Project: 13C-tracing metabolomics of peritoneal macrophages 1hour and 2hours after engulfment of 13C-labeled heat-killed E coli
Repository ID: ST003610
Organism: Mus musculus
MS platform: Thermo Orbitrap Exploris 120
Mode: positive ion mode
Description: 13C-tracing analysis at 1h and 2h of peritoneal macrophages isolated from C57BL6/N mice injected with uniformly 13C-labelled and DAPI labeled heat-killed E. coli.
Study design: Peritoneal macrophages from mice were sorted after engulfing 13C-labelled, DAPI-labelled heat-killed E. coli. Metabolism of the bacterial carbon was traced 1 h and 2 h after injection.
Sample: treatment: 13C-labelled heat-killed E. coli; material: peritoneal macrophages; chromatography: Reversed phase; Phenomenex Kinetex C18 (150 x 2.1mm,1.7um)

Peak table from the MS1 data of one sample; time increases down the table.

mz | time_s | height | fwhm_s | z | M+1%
855.314 | 35 | 1.9e5 | 1 | - | -
693.834 | 35 | 1.6e5 | 1 | - | -
727.327 | 35 | 1.6e5 | 1 | - | -
365.193 | 35 | 1.4e5 | 2 | - | -
464.860 | 35 | 1.3e5 | 1 | - | -
491.033 | 35 | 1.1e5 | 1 | - | -
760.821 | 36 | 1.1e6 | 1 | 1 | 19
122.925 | 36 | 9.3e5 | 1 | - | -
828.808 | 36 | 8.8e5 | 1 | 1 | 18
896.795 | 36 | 6.6e5 | 1 | - | -
697.849 | 36 | 3.9e5 | 1 | - | -
629.861 | 36 | 3.7e5 | 1 | - | -
275.960 | 36 | 2.9e5 | 1 | - | -
964.783 | 36 | 2.7e5 | 1 | - | -
218.186 | 36 | 1.6e5 | 1 | - | -
301.075 | 36 | 1.1e5 | 2 | - | -
207.972 | 36 | 7.5e5 | 1 | - | -
123.594 | 36 | 7.3e5 | 1 | - | -
261.088 | 36 | 6.9e5 | 1 | - | -
246.156 | 36 | 5.7e5 | 4 | - | -
246.181 | 36 | 4.6e5 | 1 | - | -
223.946 | 36 | 1.7e5 | 1 | - | -
268.163 | 36 | 1.5e5 | 2 | - | -
208.891 | 36 | 1.0e6 | 1 | - | -
164.008 | 36 | 1.0e6 | 1 | - | -
185.990 | 36 | 9.9e5 | 1 | - | -
239.106 | 36 | 8.6e5 | 1 | - | -
238.863 | 36 | 8.6e5 | 2 | - | -
106.050 | 36 | 7.2e5 | 1 | - | -
177.025 | 36 | 7.2e5 | 1 | - | -
150.014 | 36 | 6.1e5 | 1 | - | -
280.092 | 36 | 5.4e5 | 1 | - | -
133.061 | 36 | 5.3e5 | 1 | - | -
199.991 | 36 | 5.3e5 | 1 | - | -
155.043 | 36 | 5.1e5 | 1 | - | -
222.868 | 36 | 5.0e5 | 1 | - | -
244.871 | 36 | 4.5e5 | 1 | - | -
98.919 | 36 | 3.8e5 | 2 | - | -
112.896 | 36 | 3.7e5 | 1 | - | -
283.070 | 36 | 3.6e5 | 1 | - | -
302.829 | 36 | 3.5e5 | 1 | - | -
234.108 | 36 | 3.4e5 | 2 | - | -
224.865 | 36 | 3.2e5 | 1 | - | -
265.931 | 36 | 3.0e5 | 1 | - | -
304.826 | 36 | 2.9e5 | 1 | - | -
305.001 | 36 | 2.8e5 | 4 | - | -
193.082 | 36 | 2.5e5 | 1 | - | -
305.949 | 36 | 2.4e5 | 1 | - | -
295.932 | 36 | 2.2e5 | 1 | - | -
215.064 | 36 | 2.1e5 | 1 | - | -
274.990 | 36 | 2.0e5 | 2 | - | -
182.902 | 36 | 1.4e5 | 4 | - | -
220.093 | 36 | 1.4e5 | 1 | - | -
215.965 | 36 | 1.2e5 | 1 | - | -
214.969 | 36 | 1.1e5 | 3 | - | -
260.172 | 36 | 1.0e6 | 1 | - | -
274.187 | 36 | 1.0e6 | 1 | - | -
90.055 | 36 | 8.6e5 | 2 | - | -
282.844 | 36 | 8.4e5 | 2 | - | -
224.886 | 36 | 8.4e5 | 2 | - | -
191.040 | 36 | 8.0e5 | 2 | - | -
185.960 | 36 | 7.8e5 | 2 | - | -
169.058 | 36 | 7.7e5 | 1 | - | -
227.944 | 36 | 7.6e5 | 1 | - | -
285.903 | 36 | 6.3e5 | 1 | - | -
138.907 | 36 | 6.2e5 | 2 | - | -
257.949 | 36 | 5.6e5 | 1 | - | -
314.779 | 36 | 5.5e5 | 2 | - | -
284.889 | 36 | 5.3e5 | 3 | - | -
258.818 | 36 | 5.1e5 | 2 | - | -
142.026 | 36 | 4.8e5 | 3 | - | -
297.968 | 36 | 4.5e5 | 2 | - | -
287.900 | 36 | 4.1e5 | 1 | - | -
347.903 | 36 | 3.6e5 | 2 | - | -
316.776 | 36 | 3.5e5 | 2 | - | -
312.782 | 36 | 3.4e5 | 2 | - | -
374.735 | 36 | 3.1e5 | 2 | - | -
290.182 | 36 | 2.8e5 | 1 | - | -
430.697 | 36 | 2.8e5 | 2 | - | -
432.694 | 36 | 2.8e5 | 2 | - | -
171.982 | 36 | 2.6e5 | 2 | - | -
390.709 | 36 | 2.0e5 | 2 | - | -
243.918 | 36 | 2.0e5 | 2 | - | -
301.877 | 36 | 2.0e5 | 2 | - | -
110.027 | 36 | 1.8e5 | 3 | - | -
253.008 | 36 | 1.8e5 | 5 | - | -
448.668 | 36 | 1.7e5 | 1 | - | -
401.821 | 36 | 1.6e5 | 1 | - | -
446.671 | 36 | 1.6e5 | 2 | - | -
193.983 | 36 | 1.6e5 | 1 | - | -
361.833 | 36 | 1.6e5 | 1 | - | -
275.135 | 36 | 1.5e5 | 1 | - | -
332.751 | 36 | 1.4e5 | 2 | - | -
488.655 | 36 | 1.4e5 | 2 | - | -
349.900 | 36 | 1.4e5 | 1 | - | -
347.856 | 36 | 1.4e5 | 1 | - | -
284.841 | 36 | 1.3e5 | 2 | - | -
276.836 | 36 | 1.3e5 | 2 | - | -
359.836 | 36 | 1.2e5 | 1 | - | -
434.691 | 36 | 1.2e5 | 2 | - | -
429.841 | 36 | 1.2e5 | 2 | - | -
260.815 | 36 | 1.2e5 | 2 | - | -
506.626 | 36 | 1.1e5 | 1 | - | -
328.756 | 36 | 1.0e5 | 2 | - | -
450.665 | 36 | 9.1e4 | 1 | - | -
492.650 | 36 | 9.1e4 | 1 | - | -
439.908 | 36 | 8.9e4 | 1 | - | -
335.924 | 36 | 8.9e4 | 2 | - | -
313.941 | 36 | 8.5e4 | 1 | - | -
392.706 | 36 | 7.4e4 | 2 | - | -
374.783 | 36 | 6.9e4 | 1 | - | -
289.945 | 37 | 1.2e6 | 2 | - | -
120.066 | 37 | 7.4e5 | 3 | - | -
409.904 | 37 | 2.8e5 | 2 | - | -
305.919 | 37 | 2.5e5 | 1 | - | -
316.982 | 37 | 1.9e5 | 1 | - | -
207.998 | 37 | 1.9e5 | 2 | - | -
119.085 | 37 | 1.6e5 | 1 | - | -
325.005 | 37 | 1.6e5 | 1 | - | -
405.862 | 37 | 1.5e5 | 1 | - | -
339.021 | 37 | 1.5e5 | 1 | - | -
229.079 | 37 | 1.4e5 | 2 | - | -
86.060 | 37 | 1.1e5 | 2 | - | -
387.922 | 37 | 1.0e5 | 1 | - | -
425.877 | 37 | 1.0e5 | 1 | - | -
398.840 | 37 | 8.1e4 | 2 | - | -
156.027 | 37 | 6.4e4 | 1 | - | -
251.061 | 37 | 6.3e4 | 1 | - | -
214.006 | 37 | 8.2e5 | 2 | - | -
130.050 | 37 | 6.8e5 | 3 | - | -
311.983 | 37 | 4.8e5 | 2 | - | -
333.965 | 37 | 4.3e5 | 2 | - | -
271.965 | 37 | 4.1e5 | 2 | - | -
108.084 | 37 | 3.7e5 | 1 | - | -
207.098 | 37 | 2.5e5 | 3 | - | -
164.029 | 37 | 2.5e5 | 2 | - | -
290.001 | 37 | 2.3e5 | 1 | - | -
358.821 | 37 | 2.1e5 | 2 | - | -
391.924 | 37 | 1.8e5 | 1 | - | -
229.980 | 37 | 1.8e5 | 1 | - | -
300.863 | 37 | 1.7e5 | 2 | - | -
287.939 | 37 | 1.7e5 | 2 | - | -
240.925 | 37 | 1.7e5 | 5 | - | -
249.983 | 37 | 1.6e5 | 2 | - | -
273.962 | 37 | 1.5e5 | 2 | - | -
102.055 | 37 | 1.4e5 | 5 | - | -
329.923 | 37 | 1.4e5 | 2 | - | -
151.070 | 37 | 1.3e5 | 2 | - | -
336.840 | 37 | 1.2e5 | 3 | - | -
431.942 | 37 | 1.2e5 | 1 | - | -
361.003 | 37 | 1.2e5 | 1 | - | -
349.939 | 37 | 1.1e5 | 1 | - | -
409.960 | 37 | 1.0e5 | 1 | - | -
152.032 | 37 | 8.8e4 | 2 | - | -
308.098 | 37 | 8.5e4 | 2 | - | -
331.921 | 37 | 8.0e4 | 1 | - | -
84.044 | 37 | 7.4e4 | 3 | - | -
114.074 | 37 | 7.1e4 | 2 | - | -
244.896 | 37 | 6.6e4 | 2 | - | -
348.090 | 37 | 6.1e5 | 2 | - | -
212.043 | 37 | 5.7e5 | 3 | - | -
320.865 | 37 | 3.8e5 | 3 | - | -
278.881 | 37 | 3.5e5 | 3 | - | -
258.865 | 37 | 3.2e5 | 2 | - | -
382.866 | 37 | 3.1e5 | 3 | - | -
248.197 | 37 | 2.7e5 | 2 | - | -
199.069 | 37 | 2.6e5 | 1 | - | -
370.072 | 37 | 2.3e5 | 2 | - | -
326.108 | 37 | 2.0e5 | 3 | - | -
257.074 | 37 | 2.0e5 | 5 | - | -
248.124 | 37 | 1.9e5 | 1 | - | -
404.848 | 37 | 1.8e5 | 2 | - | -
163.110 | 37 | 1.7e5 | 1 | - | -
87.081 | 37 | 1.5e5 | 3 | - | -
237.996 | 37 | 1.5e5 | 2 | - | -
322.863 | 37 | 1.4e5 | 2 | - | -
327.957 | 37 | 1.3e5 | 1 | - | -
221.051 | 37 | 1.2e5 | 2 | - | -
234.025 | 37 | 1.1e5 | 2 | - | -
318.821 | 37 | 1.0e5 | 2 | - | -
279.056 | 37 | 9.0e4 | 2 | - | -
205.068 | 37 | 8.4e4 | 2 | - | -
389.879 | 37 | 8.3e4 | 1 | - | -
270.106 | 37 | 8.3e4 | 2 | - | -
474.739 | 37 | 5.9e4 | 1 | - | -
177.087 | 37 | 5.2e5 | 2 | - | -
235.165 | 37 | 4.0e5 | 1 | - | -
74.060 | 37 | 3.5e5 | 1 | - | -
154.059 | 37 | 2.4e5 | 1 | - | -
216.014 | 37 | 2.3e5 | 4 | - | -
165.991 | 37 | 1.9e5 | 1 | - | -
221.113 | 37 | 1.6e5 | 2 | - | -
140.068 | 37 | 1.3e5 | 2 | - | -
156.042 | 37 | 1.3e5 | 5 | - | -
114.066 | 37 | 9.8e4 | 2 | - | -
568.185 | 37 | 9.0e4 | 2 | - | -
365.105 | 37 | 8.8e4 | 2 | - | -
262.103 | 37 | 6.0e4 | 2 | - | -
218.114 | 38 | 3.4e5 | 3 | - | -
332.095 | 38 | 2.3e5 | 1 | - | -
183.074 | 38 | 1.9e5 | 1 | - | -
240.095 | 38 | 1.5e5 | 5 | - | -
276.119 | 38 | 1.3e5 | 1 | - | -
252.946 | 38 | 1.1e5 | 2 | - | -
479.003 | 38 | 8.1e5 | 2 | - | -
161.092 | 38 | 6.8e5 | 1 | - | -
417.002 | 38 | 5.4e5 | 2 | - | -
375.018 | 38 | 4.6e5 | 2 | - | -
121.088 | 38 | 4.4e5 | 1 | - | -
191.103 | 38 | 3.6e5 | 2 | - | -
332.562 | 38 | 3.1e5 | 1 | - | -
219.098 | 38 | 3.0e5 | 1 | - | -
438.984 | 38 | 3.0e5 | 2 | - | -
283.019 | 38 | 2.8e5 | 5 | - | -
500.985 | 38 | 2.8e5 | 2 | - | -
381.026 | 38 | 2.4e5 | 2 | - | -
263.146 | 38 | 2.3e5 | 1 | - | -
598.962 | 38 | 1.9e5 | 2 | - | -
432.976 | 38 | 1.8e5 | 2 | - | -
418.999 | 38 | 1.7e5 | 2 | - | -
133.074 | 38 | 1.6e5 | 2 | - | -
582.061 | 38 | 1.5e5 | 5 | - | -
536.961 | 38 | 1.2e5 | 3 | - | -
241.079 | 38 | 1.1e5 | 1 | - | -
155.592 | 38 | 9.3e4 | 1 | - | -
496.943 | 38 | 8.9e4 | 1 | - | -
440.981 | 38 | 8.5e4 | 1 | - | -
604.018 | 38 | 8.0e4 | 1 | - | -
405.948 | 38 | 7.9e4 | 1 | - | -
140.011 | 38 | 7.6e4 | 2 | - | -
390.989 | 38 | 7.1e4 | 1 | - | -
592.954 | 38 | 6.4e4 | 1 | - | -
506.097 | 38 | 6.1e4 | 1 | - | -
457.021 | 38 | 1.2e6 | 2 | 1 | 11
353.036 | 38 | 1.1e6 | 2 | 1 | 12
347.025 | 38 | 8.3e5 | 1 | - | -
435.039 | 38 | 8.0e5 | 2 | 1 | 11
255.145 | 38 | 6.0e5 | 1 | - | -
325.043 | 38 | 5.1e5 | 1 | - | -
369.007 | 38 | 3.6e5 | 1 | - | -
389.973 | 38 | 3.3e5 | 2 | - | -
230.964 | 38 | 3.0e5 | 4 | - | -
576.980 | 38 | 2.6e5 | 2 | - | -
651.135 | 38 | 2.4e5 | 2 | - | -
406.132 | 38 | 2.3e5 | 2 | - | -
484.059 | 38 | 2.3e5 | 2 | - | -
462.077 | 38 | 2.2e5 | 2 | - | -
494.977 | 38 | 2.0e5 | 3 | - | -
673.117 | 38 | 1.6e5 | 2 | - | -
134.118 | 38 | 1.6e5 | 1 | - | -
315.090 | 38 | 1.4e5 | 3 | - | -
293.082 | 38 | 1.4e5 | 2 | - | -
213.085 | 38 | 1.3e5 | 2 | - | -
460.252 | 38 | 1.2e5 | 1 | - | -
558.943 | 38 | 1.2e5 | 1 | - | -
506.041 | 38 | 1.2e5 | 2 | - | -
695.099 | 38 | 1.2e5 | 1 | - | -
771.094 | 38 | 1.1e5 | 1 | - | -
454.959 | 38 | 1.0e5 | 1 | - | -
582.036 | 38 | 9.4e4 | 4 | - | -
620.944 | 38 | 9.0e4 | 1 | - | -
310.113 | 38 | 8.8e4 | 1 | - | -
368.023 | 38 | 8.7e4 | 2 | - | -
293.115 | 38 | 7.7e4 | 1 | - | -
533.016 | 38 | 7.5e4 | 1 | - | -
370.052 | 39 | 1.2e6 | 1 | - | -
258.110 | 39 | 8.8e5 | 2 | - | -
135.084 | 39 | 5.6e5 | 1 | - | -
282.179 | 39 | 3.7e5 | 1 | - | -
392.034 | 39 | 3.7e5 | 1 | - | -
346.041 | 39 | 3.4e5 | 1 | - | -
554.998 | 39 | 2.8e5 | 4 | - | -
472.995 | 39 | 2.7e5 | 2 | - | -
112.051 | 39 | 1.9e5 | 2 | - | -
217.118 | 39 | 1.4e5 | 1 | - | -
101.096 | 39 | 1.1e5 | 3 | - | -
560.054 | 39 | 1.1e5 | 1 | - | -
451.013 | 39 | 1.1e5 | 1 | - | -
80.050 | 39 | 1.0e5 | 2 | - | -
223.064 | 39 | 9.9e4 | 3 | - | -
509.932 | 39 | 9.2e4 | 1 | - | -
516.959 | 39 | 8.6e4 | 1 | - | -
674.957 | 39 | 7.9e4 | 1 | - | -
447.932 | 39 | 7.4e4 | 2 | - | -
660.083 | 39 | 7.3e4 | 1 | - | -
244.079 | 39 | 7.2e4 | 1 | - | -
749.112 | 39 | 6.7e4 | 1 | - | -
232.140 | 39 | 6.3e4 | 1 | - | -
302.219 | 39 | 8.3e5 | 1 | - | -
386.047 | 39 | 7.8e5 | 1 | - | -
147.113 | 39 | 7.5e5 | 2 | - | -
274.187 | 39 | 7.5e5 | 2 | - | -
324.059 | 39 | 6.2e5 | 2 | - | -
263.016 | 39 | 4.8e5 | 1 | - | -
232.129 | 39 | 4.2e5 | 1 | - | -
393.018 | 39 | 4.0e5 | 1 | - | -
629.153 | 39 | 4.0e5 | 2 | 1 | 20
169.595 | 39 | 4.0e5 | 1 | 2 | 35
131.104 | 39 | 3.0e5 | 1 | - | -
315.068 | 39 | 2.3e5 | 3 | - | -
130.086 | 39 | 2.1e5 | 2 | - | -
408.029 | 39 | 2.1e5 | 1 | - | -
73.275 | 39 | 1.7e5 | 4 | - | -
304.161 | 39 | 1.6e5 | 2 | - | -
153.077 | 39 | 8.1e4 | 3 | - | -
78.770 | 39 | 8.0e4 | 1 | - | -
376.993 | 39 | 7.5e4 | 1 | - | -
271.153 | 39 | 5.2e5 | 1 | - | -
227.100 | 39 | 3.4e5 | 1 | - | -
287.117 | 39 | 3.4e5 | 1 | - | -
314.668 | 39 | 3.4e5 | 1 | - | -
405.209 | 39 | 8.4e5 | 1 | 1 | 18
578.427 | 39 | 8.2e5 | 1 | - | -
578.176 | 39 | 8.0e5 | 1 | - | -
233.113 | 39 | 7.8e5 | 1 | - | -
148.096 | 39 | 5.4e5 | 1 | - | -
375.206 | 39 | 4.9e5 | 1 | - | -
306.159 | 39 | 3.8e5 | 1 | - | -
327.059 | 39 | 3.6e5 | 1 | - | -
177.039 | 39 | 3.5e5 | 1 | - | -
307.083 | 39 | 3.4e5 | 1 | - | -
173.092 | 39 | 3.1e5 | 1 | - | -
258.150 | 39 | 2.9e5 | 1 | - | -
152.076 | 39 | 2.8e5 | 1 | - | -
268.127 | 39 | 2.7e5 | 1 | - | -
252.054 | 39 | 2.5e5 | 1 | - | -
367.703 | 39 | 2.5e5 | 1 | - | -
403.866 | 39 | 2.5e5 | 1 | - | -
287.171 | 39 | 2.4e5 | 1 | - | -
310.176 | 39 | 2.4e5 | 1 | - | -
334.191 | 39 | 2.1e5 | 1 | - | -
223.634 | 39 | 1.8e5 | 1 | - | -
644.146 | 39 | 1.5e5 | 1 | - | -
244.129 | 39 | 1.5e5 | 3 | - | -
315.166 | 39 | 1.2e5 | 1 | - | -
179.048 | 39 | 1.1e5 | 3 | - | -
162.076 | 39 | 9.9e4 | 2 | - | -
233.149 | 40 | 1.2e6 | 1 | - | -
322.187 | 40 | 9.9e5 | 1 | 1 | 22
247.129 | 40 | 9.6e5 | 1 | - | -
660.630 | 40 | 9.4e5 | 1 | - | -
352.055 | 40 | 9.2e5 | 1 | 1 | 13
269.113 | 40 | 8.4e5 | 1 | - | -
133.032 | 40 | 7.4e5 | 1 | - | -
163.053 | 40 | 7.2e5 | 1 | - | -
72.081 | 40 | 6.8e5 | 1 | - | -
215.016 | 40 | 6.7e5 | 1 | - | -
239.103 | 40 | 6.3e5 | 1 | - | -
161.597 | 40 | 6.2e5 | 1 | - | -
153.041 | 40 | 6.2e5 | 1 | - | -
269.088 | 40 | 6.1e5 | 1 | - | -
102.128 | 40 | 5.5e5 | 1 | - | -
359.204 | 40 | 5.2e5 | 1 | - | -
307.044 | 40 | 5.1e5 | 1 | - | -
159.028 | 40 | 5.0e5 | 2 | - | -
202.180 | 40 | 5.0e5 | 1 | - | -
261.144 | 40 | 4.5e5 | 1 | - | -
350.218 | 40 | 4.4e5 | 1 | - | -
310.140 | 40 | 4.2e5 | 1 | - | -
241.155 | 40 | 4.0e5 | 1 | - | -
268.104 | 40 | 3.9e5 | 1 | - | -
244.165 | 40 | 3.8e5 | 1 | - | -
123.103 | 40 | 3.6e5 | 1 | - | -
241.116 | 40 | 3.5e5 | 1 | - | -
638.807 | 40 | 3.4e5 | 1 | - | -
303.145 | 40 | 3.4e5 | 1 | - | -
374.037 | 40 | 3.3e5 | 1 | - | -
197.090 | 40 | 3.2e5 | 1 | - | -
346.047 | 40 | 3.2e5 | 1 | - | -
262.165 | 40 | 3.1e5 | 1 | - | -
211.105 | 40 | 2.7e5 | 2 | - | -
169.035 | 40 | 2.7e5 | 1 | - | -
194.118 | 40 | 2.7e5 | 1 | - | -
229.155 | 40 | 2.6e5 | 1 | - | -
246.181 | 40 | 2.5e5 | 2 | - | -
221.003 | 40 | 2.3e5 | 1 | - | -
213.123 | 40 | 2.2e5 | 1 | - | -
236.998 | 40 | 2.2e5 | 2 | - | -
264.101 | 40 | 2.1e5 | 1 | - | -
272.171 | 40 | 1.9e5 | 2 | - | -
221.095 | 40 | 1.9e5 | 2 | - | -
139.050 | 40 | 1.6e5 | 1 | - | -
450.032 | 40 | 1.5e5 | 2 | - | -
316.163 | 40 | 1.5e5 | 1 | - | -
472.014 | 40 | 1.5e5 | 1 | - | -
136.076 | 40 | 1.5e5 | 1 | - | -
251.106 | 40 | 1.5e5 | 1 | - | -
192.032 | 40 | 1.4e5 | 1 | - | -
754.063 | 40 | 1.4e5 | 1 | - | -
201.087 | 40 | 1.3e5 | 3 | - | -
319.140 | 40 | 1.2e5 | 2 | - | -
261.058 | 40 | 1.2e6 | 2 | - | -
253.118 | 40 | 4.4e5 | 7 | - | -
237.090 | 40 | 2.0e5 | 1 | - | -
277.032 | 40 | 1.9e5 | 2 | - | -
198.037 | 40 | 1.1e5 | 2 | - | -
208.982 | 40 | 5.6e5 | 5 | - | -
203.139 | 40 | 4.1e5 | 3 | - | -
271.075 | 40 | 1.6e5 | 1 | - | -
280.129 | 40 | 8.4e4 | 3 | - | -
